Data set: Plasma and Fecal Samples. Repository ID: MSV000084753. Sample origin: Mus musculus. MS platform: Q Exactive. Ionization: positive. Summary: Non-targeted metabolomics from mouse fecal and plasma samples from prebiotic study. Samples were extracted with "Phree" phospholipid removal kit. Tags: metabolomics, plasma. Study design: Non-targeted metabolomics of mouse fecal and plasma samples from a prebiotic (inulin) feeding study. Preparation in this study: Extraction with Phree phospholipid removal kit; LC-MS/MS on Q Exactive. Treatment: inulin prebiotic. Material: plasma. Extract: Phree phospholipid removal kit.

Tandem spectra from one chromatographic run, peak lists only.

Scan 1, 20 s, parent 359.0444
132.0033,53
134.0188,25
138.0526,32
146.0187,17
160.0346,17
175.0451,10
178.9927,64
189.0609,19
191.0404,20
199.9908,134
204.0243,82
226.0067,25
239.0644,14
241.0171,11
243.0333,15
253.0376,63
255.0327,65
257.0483,69
261.0458,71
269.0485,458
271.0661,15
281.0325,160
283.0279,18
287.0591,151
301.0384,115
311.0435,28
313.0018,12
313.0378,16
315.0538,46
339.0380,492
341.0327,12
359.0439,999

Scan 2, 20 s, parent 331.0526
82.9455,26
109.9917,28
125.1074,76
130.0174,31
132.9875,63
142.0173,23
144.0333,41
146.0121,23
150.9769,29
156.0337,34
164.0235,83
172.0281,44
181.0649,79
182.0336,24
183.0441,27
197.0600,24
199.0390,34
199.0756,177
200.0232,40
201.0550,47
203.0526,134
210.9291,24
210.9894,93
213.0551,35
217.0858,76
225.0548,520
228.9997,30
231.0648,54
243.0652,501
245.0446,35
251.0341,51
261.0759,122
269.0446,316
287.0550,848
305.0659,281
331.0505,999

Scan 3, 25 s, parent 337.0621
103.9849,14
132.0034,95
135.0028,20
138.0529,52
141.9982,10
146.0187,36
160.0341,14
164.0296,22
169.0357,13
175.0454,55
178.0085,43
182.0419,14
189.0611,12
190.0096,10
203.0766,114
204.0243,204
215.0861,16
217.0021,14
217.0559,49
220.9480,11
221.0509,15
221.0868,44
231.0559,15
232.9111,14
233.0514,43
235.0667,18
243.0560,11
247.0670,61
261.0463,28
267.0451,16
279.0563,143
279.0849,11
289.0605,67
311.0368,12
317.0561,201
337.0619,999

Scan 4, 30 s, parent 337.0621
114.9161,15
132.0033,96
138.0524,53
146.0188,29
149.0188,155
160.0341,29
164.9302,50
175.0452,42
178.0094,23
182.9953,19
190.9089,15
197.0768,24
203.0418,16
203.0768,106
204.0242,217
206.9555,17
210.0419,45
215.0871,35
215.8528,16
217.0013,18
217.0563,48
221.0876,19
228.0508,71
233.0507,38
235.7994,17
247.0666,54
250.9811,52
279.0564,138
289.0610,46
309.0267,26
314.0896,20
317.0564,156
337.0617,999

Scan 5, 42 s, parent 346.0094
90.9771,40
97.0765,25
99.0921,25
99.9487,22
112.0999,378
114.9353,28
116.9508,25
132.9457,27
157.0059,22
162.0084,24
172.0301,56
174.0086,34
183.9922,22
210.0502,999
212.0236,31
217.0271,64
229.9987,38
243.0060,32
261.0165,30
302.0197,244
346.0090,50

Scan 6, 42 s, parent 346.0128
90.9772,42
99.0920,26
99.9484,24
112.0998,328
114.9354,30
114.9717,22
162.0085,23
172.0293,42
174.0089,31
186.0447,32
210.0502,999
212.0239,28
217.0270,67
229.9982,35
243.0065,33
302.0197,189
346.0082,49

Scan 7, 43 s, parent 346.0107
90.9776,42
99.0921,26
112.0999,333
114.9357,37
116.9512,21
130.9665,28
132.9459,31
157.0063,25
162.0087,21
172.0296,43
174.0088,23
186.0452,34
210.0502,999
212.0248,30
217.0269,55
229.9990,29
243.0074,39
258.0296,24
302.0191,194
346.0105,31

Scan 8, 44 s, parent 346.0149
90.9771,38
99.0919,35
112.0998,314
114.9354,37
130.9667,22
157.0061,24
162.0088,25
172.0292,41
186.0452,37
210.0501,999
212.0249,22
217.0270,55
229.9984,25
230.0348,28
243.0059,33
258.0292,32
302.0194,194

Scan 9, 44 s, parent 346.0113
90.9770,24
112.0999,288
114.9353,23
116.9510,28
132.9458,23
172.0293,40
174.0089,27
186.0450,21
210.0502,999
212.0237,23
217.0266,45
229.9991,28
243.0060,26
258.0299,29
302.0196,182
346.0075,32

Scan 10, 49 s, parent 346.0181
90.9772,29
112.0998,249
172.0292,37
210.0502,999
217.0268,32
229.9988,23
243.0057,23
302.0193,127

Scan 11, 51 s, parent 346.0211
90.9771,24
112.0999,220
114.9355,26
172.0293,28
174.0087,24
186.0451,23
210.0502,999
212.0246,22
217.0269,34
243.0067,21
302.0191,121

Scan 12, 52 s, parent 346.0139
90.9771,53
99.0923,24
112.0998,337
114.9352,43
116.9510,27
130.9666,28
132.9459,21
157.0051,24
162.0083,24
172.0293,56
174.0086,47
186.0451,29
210.0502,999
217.0265,57
229.9986,37
243.0058,36
258.0298,33
302.0198,197

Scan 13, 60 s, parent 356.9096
90.9772,999
220.9346,785
288.9221,328
313.8045,23
313.8380,21

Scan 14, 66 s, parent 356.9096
90.9771,999
220.9344,841
288.9217,332

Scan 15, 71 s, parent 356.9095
90.9772,999
220.9346,847
288.9221,389
313.7818,23
313.8142,23

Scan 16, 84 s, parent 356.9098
90.9772,999
220.9345,722
288.9220,330

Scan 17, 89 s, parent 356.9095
90.9772,999
220.9346,830
288.9223,361
313.7812,24

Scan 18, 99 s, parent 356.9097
90.9772,999
220.9346,854
288.9222,388
313.7809,28

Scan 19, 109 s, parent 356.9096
90.9772,999
220.9347,857
288.9221,346
313.7865,33

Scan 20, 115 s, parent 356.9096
90.9772,999
220.9347,786
288.8906,21
288.9222,337
289.0007,27

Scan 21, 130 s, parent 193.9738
82.9338,67
107.0499,31
108.9613,127
111.9687,126
117.9122,22
118.9547,23
126.1153,52
129.9788,49
130.0171,61
135.0442,219
141.9705,193
142.9783,106
147.9570,29
151.0116,117
152.9483,49
153.0274,793
156.9575,24
159.0677,40
169.0221,204
170.9594,92
170.9733,310
171.0378,999
181.0333,65
188.1295,31

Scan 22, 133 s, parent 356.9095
90.9772,999
220.9346,881
288.9221,409
313.7428,28

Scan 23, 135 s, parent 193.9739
82.9339,43
87.0922,64
107.9601,34
108.9614,102
111.9686,110
126.1154,280
129.9794,36
130.0170,41
135.0442,158
141.9707,120
142.9783,68
148.0752,25
151.0114,112
152.9488,39
153.0273,783
156.9569,33
166.0869,20
169.0223,169
170.9588,41
170.9729,213
171.0378,999
176.1073,22
179.0185,26
181.0338,87

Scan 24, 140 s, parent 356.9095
90.9772,999
220.9346,808
288.8898,20
288.9220,379

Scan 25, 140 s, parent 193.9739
82.9339,26
87.0922,40
107.9604,33
108.9615,102
111.0922,45
111.9687,92
125.1078,39
126.1154,999
129.9790,41
130.0169,24
135.0443,147
141.9703,118
142.9780,60
151.0113,93
152.9493,42
153.0274,742
155.0064,26
156.9580,22
169.0221,177
170.9585,60
170.9731,184
171.0379,892
181.0335,91

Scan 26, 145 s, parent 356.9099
90.9772,999
220.9346,862
288.9220,353
313.7148,20

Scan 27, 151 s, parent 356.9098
90.9772,999
220.9346,773
288.9221,383
313.7251,27

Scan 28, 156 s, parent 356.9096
90.9772,999
220.9346,794
288.9220,354
313.7495,24

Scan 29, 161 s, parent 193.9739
82.9339,50
87.0923,65
108.9614,134
111.9687,187
126.1154,144
129.9791,71
130.0173,56
135.0441,133
141.9705,127
142.9785,58
151.0115,111
152.0712,26
152.9483,68
153.0274,957
169.0221,216
170.9590,63
170.9732,195
171.0379,999
176.1076,21
181.0333,84

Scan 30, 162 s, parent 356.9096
90.9772,999
220.9346,888
288.8898,23
288.9218,377
313.7483,22

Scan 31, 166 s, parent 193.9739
82.9337,38
87.0922,48
107.9604,26
108.9613,131
111.9688,229
126.1155,74
129.9790,85
130.0170,42
135.0441,156
136.9965,27
141.9706,120
142.9783,96
151.0115,143
152.9487,62
152.9722,20
153.0273,841
155.0068,21
166.0869,44
169.0223,236
170.9583,86
170.9732,240
171.0378,999
179.0172,21
181.0331,53

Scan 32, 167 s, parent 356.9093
90.9772,999
220.9345,722
288.9218,331
313.7275,20

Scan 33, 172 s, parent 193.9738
82.9337,40
87.0923,59
108.9616,123
111.9686,277
118.9547,32
126.1153,41
129.9792,112
130.0169,55
135.0442,151
141.9703,142
142.9786,73
149.0596,29
151.0113,125
152.9486,96
152.9620,22
153.0274,936
155.0068,25
156.9577,32
169.0222,203
170.9592,68
170.9735,204
171.0379,999
179.0180,22
181.0340,114

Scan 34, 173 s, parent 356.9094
90.9772,999
220.9346,732
288.8896,22
288.9220,301

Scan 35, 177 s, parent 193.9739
82.9337,44
87.0923,51
107.9604,28
108.9618,131
111.9687,295
118.9546,27
129.9792,96
130.0169,66
135.0442,148
136.9966,26
141.9703,125
142.9785,66
147.9567,23
148.1117,24
151.0116,148
152.9478,83
153.0274,789
155.0062,23
169.0221,190
170.9586,86
170.9734,200
171.0380,999
181.0341,85

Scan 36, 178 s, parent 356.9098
90.9772,999
220.9346,837
288.9220,376

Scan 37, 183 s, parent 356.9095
90.9772,999
220.9346,849
288.8900,21
288.9219,404

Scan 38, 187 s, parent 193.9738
82.9337,52
87.0923,48
107.0494,22
108.9613,147
111.9686,307
125.9643,33
129.9793,145
130.0172,60
135.0441,120
136.9960,27
141.9703,130
142.9781,59
147.9572,21
151.0114,121
152.9481,74
153.0273,810
166.1225,33
169.0222,226
170.9585,76
170.9732,224
171.0378,999
181.0335,60

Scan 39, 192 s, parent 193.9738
82.9338,39
87.0921,61
88.9528,22
107.9601,39
108.9613,136
111.9687,269
129.9787,109
130.0174,82
135.0441,168
141.9706,93
142.9782,71
149.0607,20
151.0115,120
152.9491,59
153.0274,874
169.0220,191
170.9582,94
170.9732,185
171.0378,999
179.0181,22
181.0336,63

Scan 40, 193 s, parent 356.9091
90.9772,999
220.9346,819
288.9221,389
288.9527,26
289.1508,27
